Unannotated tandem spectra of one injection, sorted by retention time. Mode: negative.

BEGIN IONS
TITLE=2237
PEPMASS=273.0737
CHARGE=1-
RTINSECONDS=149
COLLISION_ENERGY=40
71.013 11
136.984 100
204.973 55
227.069 12
232.961 8
END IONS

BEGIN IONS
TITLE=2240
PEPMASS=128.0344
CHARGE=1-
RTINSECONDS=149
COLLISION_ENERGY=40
62.383 100
62.844 68
63.311 58
65.577 67
107.446 62
END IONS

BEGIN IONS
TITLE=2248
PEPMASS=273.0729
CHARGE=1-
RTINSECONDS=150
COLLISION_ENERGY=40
95.093 9
136.985 100
204.973 55
217.190 73
END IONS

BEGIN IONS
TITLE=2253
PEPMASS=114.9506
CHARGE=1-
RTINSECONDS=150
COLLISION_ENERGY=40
50.968 76
66.171 100
84.615 86
97.612 92
105.369 87
END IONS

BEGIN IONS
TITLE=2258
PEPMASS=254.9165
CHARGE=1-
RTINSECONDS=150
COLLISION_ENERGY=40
73.028 36
116.928 8
117.018 100
158.951 8
161.093 7
170.987 8
186.929 13
218.920 8
END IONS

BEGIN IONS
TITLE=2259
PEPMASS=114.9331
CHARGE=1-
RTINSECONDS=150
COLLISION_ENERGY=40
72.898 97
75.098 95
91.063 100
96.905 94
END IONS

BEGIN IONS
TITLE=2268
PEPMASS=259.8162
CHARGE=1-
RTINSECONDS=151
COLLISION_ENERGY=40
119.050 27
130.088 16
180.069 37
199.009 23
216.046 100
216.072 24
221.842 74
223.842 34
END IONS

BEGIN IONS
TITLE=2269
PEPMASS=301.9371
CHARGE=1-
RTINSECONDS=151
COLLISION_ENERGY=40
99.925 73
114.921 67
225.099 81
242.082 100
END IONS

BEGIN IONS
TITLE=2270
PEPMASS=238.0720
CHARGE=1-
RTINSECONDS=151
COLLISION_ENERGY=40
56.920 36
83.911 42
91.883 38
180.068 81
238.075 100
END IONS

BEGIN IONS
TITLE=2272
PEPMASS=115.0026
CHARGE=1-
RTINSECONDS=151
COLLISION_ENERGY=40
54.297 38
62.448 100
62.451 48
93.642 43
106.895 52
END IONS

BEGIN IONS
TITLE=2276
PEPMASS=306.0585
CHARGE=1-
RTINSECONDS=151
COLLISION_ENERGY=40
61.987 100
70.018 20
74.024 17
98.000 42
128.035 52
143.047 64
160.008 27
254.080 32
272.090 20
301.006 71
END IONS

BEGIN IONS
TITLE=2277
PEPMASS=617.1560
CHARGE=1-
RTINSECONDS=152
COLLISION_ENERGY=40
121.084 8
136.985 8
214.118 100
214.144 29
300.974 23
528.754 9
612.234 8
END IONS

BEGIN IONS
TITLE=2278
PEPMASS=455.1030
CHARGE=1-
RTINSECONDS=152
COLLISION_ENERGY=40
62.358 23
62.838 21
81.360 20
89.463 19
112.985 97
220.474 100
300.993 40
334.730 22
END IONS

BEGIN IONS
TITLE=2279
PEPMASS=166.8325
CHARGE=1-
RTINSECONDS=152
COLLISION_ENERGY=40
65.095 6
83.013 6
98.955 13
108.021 10
110.934 7
123.008 7
123.045 16
124.016 6
138.928 65
152.011 63
166.833 100
END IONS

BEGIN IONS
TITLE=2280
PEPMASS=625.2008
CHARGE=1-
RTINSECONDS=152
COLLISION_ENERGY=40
53.910 19
102.121 25
300.976 100
301.018 46
420.320 22
535.260 22
END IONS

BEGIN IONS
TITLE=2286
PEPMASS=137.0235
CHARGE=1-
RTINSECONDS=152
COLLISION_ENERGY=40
55.795 65
57.066 58
62.397 100
64.962 57
71.378 61
83.812 60
END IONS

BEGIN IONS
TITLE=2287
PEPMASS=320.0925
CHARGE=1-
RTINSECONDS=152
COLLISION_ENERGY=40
128.035 65
157.063 94
223.843 35
286.108 55
300.989 77
320.096 100
END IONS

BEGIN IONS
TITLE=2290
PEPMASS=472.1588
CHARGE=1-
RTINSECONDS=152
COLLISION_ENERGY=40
69.880 12
215.939 100
215.964 31
300.998 43
END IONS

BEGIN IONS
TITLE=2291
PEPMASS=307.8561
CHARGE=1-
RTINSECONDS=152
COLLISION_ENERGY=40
87.008 25
103.920 17
216.885 100
300.984 27
END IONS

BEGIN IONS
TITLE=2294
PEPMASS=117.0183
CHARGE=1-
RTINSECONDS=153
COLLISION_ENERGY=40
58.932 61
62.361 100
64.838 64
66.806 60
66.869 59
74.099 59
END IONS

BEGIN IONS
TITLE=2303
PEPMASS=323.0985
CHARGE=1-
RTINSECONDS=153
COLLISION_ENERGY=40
78.958 100
96.969 69
109.850 43
112.100 41
300.986 56
323.100 97
END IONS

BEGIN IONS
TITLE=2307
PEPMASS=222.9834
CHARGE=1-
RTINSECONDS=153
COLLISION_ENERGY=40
79.983 5
87.008 8
89.006 15
91.021 53
92.995 41
113.128 7
129.019 10
135.011 100
135.048 9
139.001 25
140.997 6
154.997 11
158.986 33
161.830 6
177.042 10
194.908 7
194.925 13
207.153 6
208.039 8
217.829 46
222.983 10
END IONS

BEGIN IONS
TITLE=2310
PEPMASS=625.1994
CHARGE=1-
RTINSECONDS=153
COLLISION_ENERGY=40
50.443 20
62.378 32
158.121 21
217.345 100
217.370 39
300.998 45
373.983 22
END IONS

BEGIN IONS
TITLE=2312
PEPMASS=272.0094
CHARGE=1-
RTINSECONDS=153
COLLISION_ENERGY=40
128.035 49
130.934 38
226.006 100
272.013 40
END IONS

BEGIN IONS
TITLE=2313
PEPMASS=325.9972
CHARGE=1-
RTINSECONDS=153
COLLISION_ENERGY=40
53.021 80
58.076 73
64.933 68
108.986 70
189.998 79
279.863 73
301.002 100
END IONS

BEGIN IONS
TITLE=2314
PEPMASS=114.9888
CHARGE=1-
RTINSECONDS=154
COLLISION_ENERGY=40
59.717 100
100.175 96
END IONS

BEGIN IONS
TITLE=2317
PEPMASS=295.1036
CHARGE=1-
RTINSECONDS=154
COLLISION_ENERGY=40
59.013 40
71.013 17
85.029 4
89.023 24
101.023 13
113.024 8
119.034 13
130.984 3
133.050 4
158.979 6
188.837 2
295.104 100
END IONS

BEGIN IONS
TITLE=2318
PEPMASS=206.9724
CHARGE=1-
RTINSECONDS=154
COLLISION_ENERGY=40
59.013 3
73.029 5
75.002 13
85.029 3
92.995 5
94.993 2
101.024 3
103.000 2
118.992 63
122.894 4
131.036 3
139.000 82
143.013 2
161.045 21
162.925 23
162.982 100
177.020 3
192.044 3
206.975 37
END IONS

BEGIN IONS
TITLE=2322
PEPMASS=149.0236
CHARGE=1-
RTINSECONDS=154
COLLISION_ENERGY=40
53.991 79
62.366 99
88.594 88
94.074 94
113.940 96
119.641 100
END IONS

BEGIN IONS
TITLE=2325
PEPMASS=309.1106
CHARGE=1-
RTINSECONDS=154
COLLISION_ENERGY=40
71.013 31
98.097 32
112.026 30
140.875 32
146.083 100
169.889 33
215.890 61
215.939 71
300.995 53
END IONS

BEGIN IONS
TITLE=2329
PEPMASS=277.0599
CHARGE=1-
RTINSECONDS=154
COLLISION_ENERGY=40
71.013 32
77.897 28
115.004 100
117.020 31
139.002 95
201.259 27
248.939 32
END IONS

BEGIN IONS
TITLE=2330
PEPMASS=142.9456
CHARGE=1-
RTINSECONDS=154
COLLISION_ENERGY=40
59.366 89
109.286 83
125.106 100
127.438 80
139.564 96
END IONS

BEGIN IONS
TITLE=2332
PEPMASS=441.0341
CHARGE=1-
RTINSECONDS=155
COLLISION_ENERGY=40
50.812 8
62.399 15
68.804 9
193.333 9
215.583 19
215.608 100
300.991 30
376.802 10
END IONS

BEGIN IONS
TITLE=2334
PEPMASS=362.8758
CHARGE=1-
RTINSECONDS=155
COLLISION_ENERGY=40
62.387 13
98.690 11
98.704 11
100.326 13
103.286 10
113.915 12
153.337 14
216.605 100
261.387 13
295.107 33
300.978 25
323.586 13
END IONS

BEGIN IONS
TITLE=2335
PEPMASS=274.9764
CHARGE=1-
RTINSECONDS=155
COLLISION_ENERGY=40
90.086 15
139.000 100
158.954 18
170.962 31
206.990 41
228.969 18
END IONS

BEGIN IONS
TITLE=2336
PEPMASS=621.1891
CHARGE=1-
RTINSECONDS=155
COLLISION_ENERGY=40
126.050 71
279.970 74
301.002 100
362.302 72
END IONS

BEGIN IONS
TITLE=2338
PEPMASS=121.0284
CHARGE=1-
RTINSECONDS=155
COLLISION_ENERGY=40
50.879 7
56.702 7
57.178 6
60.755 7
62.385 8
84.579 6
93.034 7
121.029 100
END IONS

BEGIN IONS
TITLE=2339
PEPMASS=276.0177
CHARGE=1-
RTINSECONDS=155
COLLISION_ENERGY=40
102.948 16
103.920 18
136.992 16
160.843 26
175.886 14
186.021 100
230.012 19
248.025 36
END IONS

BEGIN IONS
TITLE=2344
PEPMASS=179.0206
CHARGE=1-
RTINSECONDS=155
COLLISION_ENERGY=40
59.010 2
59.013 6
71.013 5
87.008 3
89.024 4
90.997 37
91.022 3
92.995 8
122.959 4
134.987 100
136.015 6
150.953 12
158.952 3
161.047 5
179.019 13
END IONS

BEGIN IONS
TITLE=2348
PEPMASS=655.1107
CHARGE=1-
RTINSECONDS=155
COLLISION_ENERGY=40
62.401 27
93.483 15
142.021 16
215.469 100
215.496 77
280.619 17
300.991 63
502.145 17
END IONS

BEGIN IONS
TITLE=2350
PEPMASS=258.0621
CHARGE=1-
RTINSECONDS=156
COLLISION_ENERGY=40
50.938 3
141.080 3
181.898 5
183.915 7
184.880 4
203.835 4
217.002 6
219.845 47
221.842 100
END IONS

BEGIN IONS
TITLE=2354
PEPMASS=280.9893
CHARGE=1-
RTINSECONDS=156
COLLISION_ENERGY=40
58.090 15
87.008 41
139.001 19
161.046 16
213.004 21
215.875 58
215.902 100
216.925 48
234.933 20
243.065 20
247.280 19
280.992 20
END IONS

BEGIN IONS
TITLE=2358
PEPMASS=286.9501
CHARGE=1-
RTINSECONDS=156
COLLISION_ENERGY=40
81.878 50
83.060 46
93.029 56
198.971 99
208.214 52
241.085 100
END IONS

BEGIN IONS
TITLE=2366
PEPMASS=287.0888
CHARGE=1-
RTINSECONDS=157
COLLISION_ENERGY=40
117.019 55
198.971 80
219.081 50
223.776 45
241.085 100
287.093 51
END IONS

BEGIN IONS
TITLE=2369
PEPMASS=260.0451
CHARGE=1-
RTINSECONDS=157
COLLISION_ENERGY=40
55.929 7
79.957 11
119.050 24
130.087 16
179.808 8
180.066 47
199.009 24
203.836 9
213.887 40
213.913 100
221.842 82
223.839 38
230.036 9
END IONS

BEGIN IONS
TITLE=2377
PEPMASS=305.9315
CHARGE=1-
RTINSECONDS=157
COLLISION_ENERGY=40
58.920 25
68.039 26
71.042 28
98.001 86
128.035 60
134.047 29
143.047 100
144.046 32
210.988 33
242.212 25
272.091 49
300.990 55
END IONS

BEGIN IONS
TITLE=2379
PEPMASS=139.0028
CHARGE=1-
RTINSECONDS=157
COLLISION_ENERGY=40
50.838 74
62.351 100
68.422 63
82.270 70
110.670 83
131.055 69
END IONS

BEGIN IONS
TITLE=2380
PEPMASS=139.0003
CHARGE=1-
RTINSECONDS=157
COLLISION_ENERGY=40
61.475 100
62.378 92
71.179 98
79.646 92
91.288 94
100.494 89
116.588 85
END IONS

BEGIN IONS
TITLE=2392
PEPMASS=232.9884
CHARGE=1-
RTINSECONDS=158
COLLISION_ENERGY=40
53.898 13
86.902 13
96.960 19
144.959 21
144.997 17
145.008 64
164.928 32
186.949 16
188.946 17
188.998 63
209.791 16
214.916 29
215.028 88
215.055 72
232.988 100
END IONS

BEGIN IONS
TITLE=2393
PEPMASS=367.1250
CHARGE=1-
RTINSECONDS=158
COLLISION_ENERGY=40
71.013 42
114.061 35
122.057 37
235.832 34
300.987 100
348.903 82
367.128 83
END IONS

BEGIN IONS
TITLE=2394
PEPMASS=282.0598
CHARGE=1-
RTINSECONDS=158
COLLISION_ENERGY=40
70.876 9
73.029 10
117.019 37
133.016 26
150.041 100
192.820 9
205.262 9
215.993 79
216.019 18
END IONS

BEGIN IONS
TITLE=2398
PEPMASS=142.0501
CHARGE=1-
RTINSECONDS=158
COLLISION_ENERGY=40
53.344 43
54.130 43
58.200 48
62.404 100
85.796 42
86.011 47
87.208 48
END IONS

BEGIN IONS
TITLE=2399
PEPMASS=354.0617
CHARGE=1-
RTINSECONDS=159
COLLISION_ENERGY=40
51.449 23
53.641 23
80.965 45
120.774 26
194.252 28
195.306 25
205.581 25
219.421 100
219.446 52
354.066 87
END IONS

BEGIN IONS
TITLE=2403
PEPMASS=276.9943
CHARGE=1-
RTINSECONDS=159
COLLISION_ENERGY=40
71.013 19
115.004 53
117.018 20
136.931 14
139.002 51
217.962 100
276.997 32
END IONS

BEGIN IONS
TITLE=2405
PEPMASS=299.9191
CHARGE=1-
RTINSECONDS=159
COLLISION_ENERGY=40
62.388 13
62.392 14
88.354 10
139.870 10
166.896 11
180.236 11
216.290 100
223.696 10
231.932 10
END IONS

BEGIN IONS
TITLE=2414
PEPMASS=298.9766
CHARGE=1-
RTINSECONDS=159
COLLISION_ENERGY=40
138.003 33
139.001 46
269.834 32
272.999 54
285.690 35
298.980 100
END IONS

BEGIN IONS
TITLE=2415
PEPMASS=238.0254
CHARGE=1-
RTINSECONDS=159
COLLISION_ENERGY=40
110.023 12
158.962 9
180.069 30
215.088 100
238.028 16
END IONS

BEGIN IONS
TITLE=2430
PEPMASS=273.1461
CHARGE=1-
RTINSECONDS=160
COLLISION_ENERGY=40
55.936 9
65.911 9
66.017 9
71.013 11
117.019 10
136.985 100
140.915 10
204.896 12
204.973 63
227.068 22
END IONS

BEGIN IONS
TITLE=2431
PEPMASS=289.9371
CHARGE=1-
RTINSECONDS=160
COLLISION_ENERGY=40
62.389 13
111.072 12
112.669 11
163.252 13
216.436 100
243.881 14
271.533 11
END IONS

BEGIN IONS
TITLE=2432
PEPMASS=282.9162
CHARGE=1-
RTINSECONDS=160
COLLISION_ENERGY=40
71.013 35
100.913 27
126.949 100
146.174 34
150.043 59
151.027 80
170.940 62
214.929 35
236.968 87
END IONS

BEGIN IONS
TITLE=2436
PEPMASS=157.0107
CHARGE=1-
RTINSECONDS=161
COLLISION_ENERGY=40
62.996 3
65.094 3
69.034 4
89.023 100
93.015 4
96.960 10
97.004 12
98.956 3
99.008 4
100.907 3
113.061 3
114.030 13
115.003 4
127.004 7
128.900 3
129.005 4
157.013 16
END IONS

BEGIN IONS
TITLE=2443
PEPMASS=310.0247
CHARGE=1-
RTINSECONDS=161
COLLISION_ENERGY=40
215.878 65
215.921 43
261.107 38
264.024 100
300.989 54
END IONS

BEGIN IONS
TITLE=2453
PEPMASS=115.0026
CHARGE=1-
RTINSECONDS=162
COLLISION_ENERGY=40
55.692 40
55.753 40
58.717 41
62.448 100
END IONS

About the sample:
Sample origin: Triticum aestivum
Acquired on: Thermo Q Exactive HF-X Orbitrap
Extract: 80% methanol
Strain: Zhengmai 7698
Material: grain
Method: negative polarity, C18
Sample: cultivar: ZM7698; sample source: wheat grains
Dataset: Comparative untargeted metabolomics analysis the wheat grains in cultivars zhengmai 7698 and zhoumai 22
